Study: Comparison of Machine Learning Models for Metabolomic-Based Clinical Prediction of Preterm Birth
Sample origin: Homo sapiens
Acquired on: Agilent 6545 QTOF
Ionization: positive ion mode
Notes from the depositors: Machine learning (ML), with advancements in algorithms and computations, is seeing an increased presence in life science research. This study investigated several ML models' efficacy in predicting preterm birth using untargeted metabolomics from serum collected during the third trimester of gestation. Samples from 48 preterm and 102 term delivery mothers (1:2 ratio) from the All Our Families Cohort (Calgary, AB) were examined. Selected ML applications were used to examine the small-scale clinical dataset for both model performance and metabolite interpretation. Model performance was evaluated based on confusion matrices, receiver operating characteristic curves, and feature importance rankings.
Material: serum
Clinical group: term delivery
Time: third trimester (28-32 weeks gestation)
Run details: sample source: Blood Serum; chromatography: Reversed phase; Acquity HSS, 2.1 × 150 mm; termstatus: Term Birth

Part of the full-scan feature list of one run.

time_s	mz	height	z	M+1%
205	133.051	4.7e2	-	-
206	219.054	1.4e3	-	-
206	89.060	1.1e3	-	-
206	166.084	2.8e3	-	-
206	73.065	1.2e3	-	-
206	208.028	6.4e2	-	-
206	548.379	6.0e2	-	-
206	259.048	5.4e2	-	-
206	111.044	3.0e3	-	-
206	167.002	2.7e3	-	-
206	144.102	1.2e3	-	-
206	205.045	1.2e3	-	-
206	126.091	6.3e2	-	-
206	307.113	5.4e2	-	-
206	152.128	5.4e2	-	-
207	117.102	2.8e3	-	-
207	241.155	1.6e3	-	-
207	104.518	7.5e2	-	-
207	346.173	6.7e2	-	-
207	180.064	5.4e2	-	-
207	441.331	2.0e3	1	23
207	152.082	5.1e2	-	-
207	139.084	5.0e2	-	-
207	257.099	2.6e3	1	13
207	267.133	1.4e3	-	-
207	693.366	6.6e2	-	-
207	228.087	5.0e2	-	-
207	299.110	4.9e2	-	-
208	542.293	3.0e3	1	27
208	478.251	3.0e3	-	-
208	130.065	1.3e3	-	-
208	142.065	6.3e2	-	-
208	289.049	5.9e2	-	-
208	250.105	5.2e2	-	-
208	91.054	4.8e2	-	-
208	275.109	2.7e3	-	-
208	170.060	2.3e3	-	-
208	302.147	1.4e3	-	-
208	203.054	6.3e2	-	-
208	160.076	6.0e2	-	-
208	117.057	5.9e2	-	-
208	462.220	5.0e2	-	-
208	249.061	1.4e3	-	-
208	379.183	1.2e3	-	-
208	143.072	1.0e3	-	-
208	256.115	9.6e2	-	-
208	270.095	9.3e2	-	-
209	301.125	2.8e3	1	12
209	431.226	1.4e3	-	-
209	515.283	1.3e3	1	30
209	235.105	1.2e3	-	-
209	217.068	1.2e3	-	-
209	237.109	1.0e3	-	-
209	238.107	7.4e2	-	-
210	114.092	2.8e3	-	-
210	321.150	6.5e2	-	-
211	289.125	1.5e3	-	-
211	200.090	1.3e3	-	-
211	197.128	1.2e3	-	-
211	269.099	1.1e3	-	-
211	321.097	4.9e2	-	-
211	299.114	6.6e2	-	-
211	240.122	5.0e2	-	-
211	185.115	2.3e3	-	-
211	172.052	9.9e2	-	-
211	297.093	5.6e2	-	-
211	177.050	5.1e2	-	-
211	96.081	4.7e2	-	-
212	281.112	3.0e3	1	16
212	193.084	1.9e3	-	-
212	237.160	3.2e3	1	16
212	189.123	9.3e2	-	-
212	173.108	8.6e2	-	-
212	102.091	8.3e2	-	-
212	112.076	6.1e2	-	-
212	236.128	1.5e3	-	-
212	602.312	6.3e2	-	-
213	231.170	2.3e3	-	-
213	199.058	1.0e3	-	-
213	397.305	7.0e2	-	-
213	127.039	4.7e2	-	-
213	253.154	8.3e2	-	-
213	283.165	7.1e2	-	-
213	242.138	5.6e2	-	-
213	144.174	3.3e3	-	-
213	337.172	1.4e3	-	-
213	167.068	9.4e2	-	-
213	189.014	7.3e2	-	-
213	419.232	6.4e2	-	-
213	388.183	5.9e2	-	-
213	568.258	5.6e2	-	-
214	404.215	2.9e3	1	26
214	693.366	5.5e2	-	-
214	131.036	2.5e3	-	-
214	96.521	1.6e3	-	-
214	215.023	9.6e2	-	-
214	237.004	7.7e2	-	-
214	138.091	7.0e2	-	-
214	591.297	5.3e2	-	-
214	575.302	4.9e2	-	-
214	325.125	4.7e2	-	-
214	261.064	2.8e3	1	12
214	226.016	2.5e3	-	-
214	479.122	2.4e3	1	20
214	97.991	8.8e2	-	-
214	215.076	8.8e2	-	-
214	457.141	7.7e2	-	-
214	193.045	7.3e2	-	-
214	126.039	6.3e2	-	-
214	95.049	5.9e2	-	-
214	473.106	5.7e2	-	-
214	391.126	5.6e2	-	-
215	379.133	1.5e3	-	-
215	321.062	1.0e3	-	-
215	106.027	6.8e2	-	-
215	85.012	6.7e2	-	-
215	291.132	5.8e2	-	-
215	195.149	5.3e2	-	-
215	56.964	5.3e2	-	-
215	264.140	4.7e2	-	-
215	631.167	4.7e2	-	-
215	187.096	2.7e3	-	-
215	103.590	2.2e3	-	-
215	210.044	1.9e3	-	-
215	448.240	1.8e3	1	24
215	126.593	8.3e2	-	-
215	285.119	8.0e2	-	-
215	56.049	7.1e2	-	-
215	454.191	5.2e2	-	-
215	222.133	4.6e2	-	-
215	582.298	1.0e3	1	29
215	273.157	9.0e2	-	-
215	165.138	7.5e2	-	-
215	297.180	5.4e2	-	-
216	319.162	3.2e3	1	19
216	168.100	1.0e3	-	-
216	148.112	8.1e2	-	-
216	410.228	1.7e3	-	-
216	184.169	1.6e3	-	-
216	617.314	1.5e3	1	32
216	200.128	1.5e3	-	-
216	245.099	1.4e3	-	-
216	128.106	6.5e2	-	-
216	543.283	1.8e3	1	29
216	106.041	6.0e2	-	-
217	545.293	3.2e3	-	-
217	158.118	2.0e3	-	-
217	182.080	2.0e3	-	-
217	369.189	4.6e2	-	-
217	154.084	3.0e3	-	-
217	132.102	2.9e3	-	-
217	225.073	2.2e3	-	-
217	243.120	9.9e2	-	-
217	216.122	8.3e2	-	-
217	216.055	5.5e2	-	-
217	393.198	4.6e2	-	-
217	275.136	1.3e3	-	-
217	259.151	1.2e3	-	-
217	263.080	6.0e2	-	-
217	174.092	5.9e2	-	-
217	194.079	5.0e2	-	-
218	221.078	2.9e3	-	-
218	478.251	2.7e3	1	25
218	217.104	2.2e3	-	-
218	180.100	1.3e3	-	-
218	316.211	7.8e2	-	-
218	374.203	7.1e2	-	-
218	515.282	8.2e2	-	-
218	175.084	5.9e2	-	-
219	189.123	1.5e3	-	-
219	653.362	5.1e2	-	-
219	244.154	4.8e2	-	-
219	437.225	1.2e3	-	-
219	556.309	7.6e2	1	35
219	215.089	1.5e3	-	-
219	144.081	1.1e3	-	-
220	190.084	5.6e2	-	-
220	413.215	3.0e3	1	21
220	117.549	1.0e3	-	-
220	379.193	3.3e3	1	13
220	97.036	2.2e3	-	-
220	249.157	1.9e3	-	-
221	234.110	2.8e3	1	12
221	198.044	1.3e3	-	-
221	171.099	1.2e3	-	-
221	219.084	1.0e3	-	-
221	155.155	4.8e2	-	-
221	207.063	8.9e2	-	-
222	303.141	1.5e3	-	-
222	253.104	1.2e3	-	-
222	158.096	8.7e2	-	-
222	172.097	7.6e2	-	-
222	287.160	1.7e3	2	26
222	283.166	1.2e3	-	-
222	272.185	8.3e2	-	-
222	531.313	8.2e2	-	-
222	184.097	6.9e2	-	-
222	344.157	1.4e3	-	-
222	254.174	5.2e2	-	-
222	90.976	4.9e2	-	-
223	238.105	1.1e3	-	-
223	300.201	2.2e3	-	-
223	112.076	1.2e3	-	-
223	217.099	1.1e3	-	-
223	259.114	7.0e2	-	-
223	161.064	6.0e2	-	-
224	136.047	1.4e3	-	-
224	297.093	6.8e2	-	-
224	223.063	6.8e2	-	-
224	209.137	6.6e2	-	-
224	281.174	5.7e2	-	-
224	230.107	3.1e3	2	22
224	81.018	2.9e3	-	-
224	160.065	2.7e3	2	20
224	110.536	2.0e3	-	-
224	102.032	1.8e3	-	-
224	99.080	1.2e3	-	-
224	114.055	9.2e2	-	-
224	151.059	8.6e2	-	-
224	142.555	8.4e2	-	-
224	127.041	8.3e2	-	-
224	90.022	7.1e2	-	-
224	242.033	6.9e2	-	-
224	365.126	6.9e2	-	-
224	243.055	6.9e2	-	-
224	188.563	6.2e2	-	-
224	300.147	5.7e2	-	-
224	317.090	5.7e2	-	-
224	303.154	5.3e2	-	-
224	130.030	2.2e3	-	-
224	169.086	2.0e3	-	-
224	206.088	1.7e3	-	-
224	109.517	9.0e2	-	-
224	205.107	8.9e2	-	-
224	192.073	8.0e2	-	-
224	383.137	7.1e2	-	-
224	131.551	6.1e2	-	-
224	91.054	4.6e2	-	-
225	249.071	1.6e3	-	-
225	151.075	1.2e3	-	-
225	187.096	1.1e3	-	-
225	335.157	9.0e2	-	-
225	122.545	6.0e2	-	-
225	105.070	6.0e2	-	-
225	241.015	5.7e2	-	-
225	193.095	1.1e3	-	-
225	133.539	7.1e2	-	-
225	271.052	4.9e2	-	-
225	365.177	5.9e2	-	-
225	142.544	4.7e2	-	-
226	653.362	1.5e3	-	-
226	352.222	1.1e3	-	-
226	252.134	7.7e2	-	-
226	277.095	4.7e2	-	-
226	128.070	4.5e2	-	-
226	330.178	1.9e3	1	19
226	245.099	1.2e3	-	-
226	154.086	9.3e2	-	-
226	226.112	9.1e2	-	-
226	499.251	5.3e2	-	-
227	239.138	2.4e3	1	21
227	319.135	2.1e3	-	-
227	140.107	1.4e3	-	-
227	283.166	9.6e2	-	-
227	190.084	3.1e3	-	-
227	185.079	1.6e3	-	-
227	343.031	1.5e3	-	-
227	155.107	1.5e3	-	-
227	211.144	5.9e2	-	-
227	167.107	4.9e2	-	-
228	237.109	1.1e3	-	-
228	626.350	4.8e2	-	-
228	168.101	1.2e3	-	-
228	484.260	7.9e2	-	-
228	125.107	6.6e2	-	-
228	272.121	6.3e2	-	-
228	408.248	5.6e2	-	-
229	193.084	1.6e3	-	-
229	388.183	1.1e3	-	-
229	144.102	9.6e2	-	-
229	432.209	6.3e2	-	-
229	221.078	2.7e3	1	13
229	171.112	1.6e3	-	-
229	174.058	1.2e3	-	-
229	315.147	1.1e3	3	65
229	283.114	7.8e2	-	-
229	410.228	5.4e2	-	-
229	102.091	2.1e3	-	-
229	205.084	1.3e3	-	-
229	158.154	1.2e3	-	-
229	464.235	1.0e3	2	35
229	295.129	7.3e2	-	-
230	156.102	9.6e2	-	-
230	123.116	5.6e2	-	-
230	153.091	5.5e2	-	-
230	177.052	4.6e2	-	-
230	197.128	6.5e2	-	-
230	142.032	5.0e2	-	-
230	243.120	2.5e3	1	12
230	139.076	1.2e3	-	-
230	182.035	1.1e3	-	-
230	160.052	1.1e3	-	-
230	169.134	9.9e2	-	-
230	291.132	7.1e2	-	-
230	217.105	5.7e2	-	-
230	240.121	4.7e2	-	-
230	110.008	4.5e2	-	-
231	197.078	2.3e3	-	-
231	505.301	2.2e3	-	-
231	246.170	1.8e3	-	-
231	210.082	1.0e3	-	-
231	144.081	4.8e2	-	-
231	111.080	1.7e3	-	-
231	333.115	9.8e2	-	-
231	361.173	9.7e2	-	-
231	134.547	6.8e2	-	-
231	294.133	2.2e3	-	-
231	97.065	9.6e2	-	-
231	146.059	5.8e2	-	-
231	229.140	5.2e2	-	-
232	483.256	2.8e3	-	-
232	556.309	8.2e2	-	-
232	506.304	6.7e2	-	-
232	490.251	5.4e2	-	-
232	225.073	2.0e3	-	-
232	295.078	6.1e2	-	-
232	215.089	9.6e2	-	-
232	524.283	9.5e2	-	-
232	115.076	5.1e2	-	-
233	180.100	9.8e2	-	-
233	224.163	1.0e3	-	-
233	195.063	6.7e2	-	-
233	125.523	5.5e2	-	-
233	152.107	4.9e2	-	-
233	112.028	5.1e2	-	-
234	171.065	3.1e3	1	11
234	138.091	2.5e3	-	-
234	242.175	2.2e3	1	16
234	250.084	1.4e3	-	-
234	299.146	8.7e2	-	-
234	273.064	5.1e2	-	-
234	215.029	7.0e2	-	-
234	104.536	4.6e2	-	-
234	191.044	6.4e2	-	-
235	101.949	7.3e2	-	-
235	258.206	5.4e2	-	-
235	256.061	5.1e2	-	-
235	233.126	2.7e3	-	-
235	330.178	1.6e3	-	-
235	208.095	1.2e3	-	-
235	211.144	5.7e2	-	-
235	240.159	5.2e2	-	-
235	179.128	1.3e3	-	-
235	197.128	7.0e2	-	-
236	144.102	1.2e3	-	-
236	125.107	7.7e2	-	-
236	295.133	5.0e2	-	-
236	214.007	2.6e3	-	-
236	147.041	2.6e3	-	-
236	171.113	2.4e3	-	-
236	338.193	9.0e2	-	-
236	521.295	8.9e2	-	-
236	446.227	6.0e2	-	-
236	88.039	5.9e2	-	-
236	445.230	1.7e3	-	-
236	289.125	1.4e3	-	-
236	245.127	1.4e3	-	-
236	191.030	6.5e2	-	-
236	352.222	6.3e2	-	-
236	146.056	5.1e2	-	-
236	650.312	4.8e2	-	-
237	206.012	1.3e3	-	-
237	128.070	7.7e2	-	-
237	121.534	6.5e2	-	-
237	178.084	2.1e3	-	-
237	101.020	2.0e3	-	-
237	247.078	1.9e3	-	-
237	176.068	1.7e3	-	-
237	105.033	1.5e3	-	-
237	327.201	8.7e2	-	-
237	125.541	7.4e2	-	-
237	256.116	6.7e2	-	-
237	223.145	5.6e2	-	-
237	109.064	5.2e2	-	-
237	488.271	7.5e2	-	-
237	80.507	6.8e2	-	-
237	259.054	4.7e2	-	-
238	192.063	3.1e3	-	-
238	255.170	2.9e3	1	16
238	303.132	5.7e2	-	-
238	211.058	4.5e2	-	-
238	404.215	3.3e3	1	20
238	170.081	1.3e3	-	-
238	202.048	1.1e3	-	-
238	320.124	8.2e2	-	-
238	214.045	5.1e2	-	-
238	345.178	2.0e3	1	18
238	124.076	1.1e3	-	-
238	269.185	8.3e2	-	-
238	203.029	6.8e2	-	-
